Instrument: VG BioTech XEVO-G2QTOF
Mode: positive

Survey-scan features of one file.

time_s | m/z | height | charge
461 | 112.517 | 2.8e2 | -
461 | 141.956 | 3.7e2 | -
461 | 184.986 | 5.2e2 | -
462 | 182.987 | 4.8e2 | -
462 | 199.991 | 2.9e2 | -
462 | 159.966 | 3.1e2 | -
462 | 139.990 | 3.1e2 | -
462 | 171.992 | 3.0e2 | -
462 | 113.018 | 3.4e2 | -
462 | 110.521 | 2.9e2 | -
462 | 149.026 | 2.8e2 | -
463 | 137.987 | 3.9e2 | -
463 | 199.990 | 3.3e2 | -
463 | 110.518 | 3.2e2 | -
464 | 171.149 | 3.5e2 | -
464 | 169.979 | 3.0e2 | -
464 | 113.017 | 2.9e2 | -
464 | 184.984 | 5.1e2 | -
465 | 245.079 | 2.9e2 | -
465 | 111.522 | 4.7e2 | -
466 | 110.521 | 3.5e2 | -
466 | 184.985 | 4.7e2 | -
467 | 139.988 | 3.5e2 | -
467 | 186.980 | 3.0e2 | -
467 | 130.007 | 3.5e2 | -
467 | 137.988 | 3.4e2 | -
467 | 154.990 | 5.3e2 | -
468 | 113.964 | 2.9e2 | -
468 | 177.057 | 5.0e2 | -
469 | 159.966 | 3.5e2 | -
469 | 171.994 | 2.9e2 | -
469 | 158.001 | 4.3e2 | -
469 | 137.985 | 2.8e2 | -
470 | 113.964 | 4.0e2 | -
470 | 199.987 | 3.5e2 | -
470 | 184.987 | 5.1e2 | -
470 | 169.975 | 3.1e2 | -
471 | 171.149 | 3.6e2 | -
471 | 199.991 | 3.4e2 | -
471 | 171.149 | 3.6e2 | -
472 | 169.978 | 3.4e2 | -
472 | 171.993 | 2.8e2 | -
472 | 141.959 | 4.8e2 | -
472 | 113.018 | 3.4e2 | -
472 | 186.982 | 3.0e2 | -
472 | 110.519 | 2.9e2 | -
472 | 112.520 | 3.1e2 | -
472 | 156.964 | 3.1e2 | -
472 | 159.965 | 3.0e2 | -
473 | 113.015 | 2.8e2 | -
473 | 110.522 | 3.1e2 | -
474 | 184.986 | 5.1e2 | -
474 | 128.953 | 3.7e2 | -
474 | 158.006 | 3.0e2 | -
474 | 111.520 | 4.3e2 | -
475 | 141.958 | 5.6e2 | -
475 | 109.024 | 3.6e2 | -
475 | 113.963 | 3.1e2 | -
475 | 112.519 | 3.4e2 | -
475 | 110.522 | 3.9e2 | -
476 | 159.967 | 3.0e2 | -
476 | 137.988 | 3.0e2 | -
476 | 128.951 | 4.4e2 | -
476 | 110.522 | 2.8e2 | -
476 | 223.989 | 2.7e2 | -
477 | 141.959 | 5.3e2 | -
477 | 171.992 | 3.2e2 | -
477 | 171.148 | 3.0e2 | -
477 | 113.964 | 4.4e2 | -
478 | 182.985 | 5.8e2 | -
478 | 171.996 | 3.2e2 | -
478 | 199.987 | 3.3e2 | -
478 | 154.990 | 3.8e2 | -
478 | 140.994 | 2.8e2 | -
479 | 158.003 | 3.7e2 | -
479 | 113.964 | 3.8e2 | -
479 | 159.965 | 3.4e2 | -
480 | 199.989 | 4.7e2 | -
480 | 111.521 | 4.4e2 | -
480 | 110.521 | 3.2e2 | -
480 | 139.993 | 2.7e2 | -
480 | 139.987 | 3.6e2 | -
480 | 112.518 | 3.4e2 | -
480 | 128.950 | 4.8e2 | -
480 | 158.000 | 2.9e2 | -
480 | 186.981 | 2.8e2 | -
482 | 113.016 | 3.2e2 | -
482 | 186.979 | 3.1e2 | 1
483 | 199.989 | 3.4e2 | -
483 | 182.982 | 3.1e2 | -
483 | 111.520 | 5.1e2 | -
483 | 171.994 | 3.1e2 | -
484 | 111.523 | 5.0e2 | -
484 | 169.976 | 3.4e2 | -
484 | 171.998 | 2.8e2 | -
485 | 137.987 | 3.1e2 | -
485 | 169.981 | 2.8e2 | -
485 | 182.983 | 4.4e2 | -
485 | 130.967 | 5.9e2 | -
486 | 128.951 | 4.2e2 | -
486 | 171.993 | 3.2e2 | -
486 | 158.002 | 3.1e2 | -
486 | 113.015 | 2.9e2 | -
486 | 171.149 | 2.9e2 | -
487 | 184.990 | 4.3e2 | -
487 | 109.023 | 3.0e2 | -
487 | 186.982 | 2.8e2 | -
487 | 199.987 | 3.9e2 | -
487 | 154.991 | 3.7e2 | -
488 | 113.961 | 2.7e2 | -
488 | 137.987 | 3.9e2 | 1
489 | 169.978 | 4.2e2 | -
489 | 158.003 | 3.9e2 | -
489 | 318.304 | 4.4e2 | -
490 | 112.518 | 2.8e2 | -
490 | 139.989 | 4.4e2 | -
491 | 184.986 | 6.6e2 | -
492 | 110.522 | 2.9e2 | -
492 | 131.533 | 3.0e2 | -
492 | 137.988 | 2.7e2 | -
492 | 318.299 | 4.4e2 | 1
492 | 112.521 | 2.9e2 | -
493 | 130.968 | 6.0e2 | -
493 | 128.953 | 3.7e2 | -
493 | 199.989 | 3.4e2 | -
493 | 171.149 | 2.9e2 | -
494 | 159.967 | 2.8e2 | -
494 | 128.950 | 3.4e2 | -
494 | 158.003 | 3.2e2 | -
495 | 113.963 | 3.8e2 | -
495 | 154.990 | 4.5e2 | -
496 | 184.986 | 6.4e2 | -
496 | 130.008 | 2.8e2 | -
496 | 158.005 | 2.7e2 | -
496 | 110.521 | 3.4e2 | -
497 | 184.989 | 4.3e2 | -
497 | 113.015 | 4.7e2 | -
497 | 169.979 | 3.2e2 | -
497 | 159.963 | 3.4e2 | -
497 | 171.147 | 3.1e2 | -
499 | 113.964 | 3.9e2 | -
499 | 112.519 | 4.1e2 | 1
499 | 128.951 | 3.9e2 | -
499 | 139.987 | 4.8e2 | -
499 | 113.018 | 3.3e2 | -
500 | 199.989 | 3.8e2 | -
500 | 159.965 | 2.9e2 | -
500 | 111.521 | 5.3e2 | -
500 | 128.951 | 3.5e2 | -
501 | 130.966 | 5.8e2 | -
501 | 140.996 | 2.8e2 | -
501 | 110.521 | 3.1e2 | -
501 | 113.015 | 3.8e2 | -
501 | 158.004 | 3.0e2 | -
502 | 182.987 | 4.0e2 | -
502 | 113.963 | 3.7e2 | -
502 | 141.983 | 2.7e2 | -
502 | 159.964 | 3.1e2 | -
503 | 186.981 | 3.6e2 | -
504 | 184.986 | 5.5e2 | -
504 | 111.523 | 3.8e2 | -
504 | 154.987 | 3.7e2 | -
505 | 199.988 | 3.5e2 | -
505 | 109.022 | 3.0e2 | -
505 | 141.958 | 5.9e2 | -
505 | 154.991 | 4.3e2 | 1
505 | 182.961 | 3.2e2 | -
505 | 113.016 | 3.6e2 | -
505 | 113.963 | 2.8e2 | -
506 | 182.982 | 3.2e2 | -
506 | 137.986 | 3.1e2 | -
506 | 130.964 | 3.4e2 | -
506 | 169.978 | 2.8e2 | -
506 | 184.986 | 6.5e2 | -
507 | 141.956 | 4.4e2 | -
507 | 158.004 | 3.5e2 | -
507 | 171.149 | 2.8e2 | -
508 | 199.990 | 3.0e2 | -
508 | 110.521 | 4.4e2 | -
508 | 113.017 | 4.2e2 | -
508 | 112.519 | 4.1e2 | -
508 | 195.993 | 2.8e2 | -
509 | 128.951 | 3.5e2 | -
509 | 139.988 | 4.9e2 | -
509 | 111.517 | 3.3e2 | -
509 | 137.989 | 2.9e2 | -
509 | 154.990 | 3.9e2 | -
509 | 112.519 | 3.0e2 | -
509 | 111.117 | 2.8e2 | -
509 | 129.127 | 3.5e2 | -
510 | 113.963 | 2.8e2 | -
510 | 110.520 | 3.3e2 | -
510 | 154.990 | 3.9e2 | -
511 | 199.987 | 3.3e2 | -
511 | 158.002 | 3.5e2 | -
511 | 154.989 | 4.6e2 | -
511 | 171.149 | 3.3e2 | -
511 | 171.992 | 2.9e2 | -
512 | 171.995 | 3.4e2 | -
512 | 199.988 | 3.4e2 | -
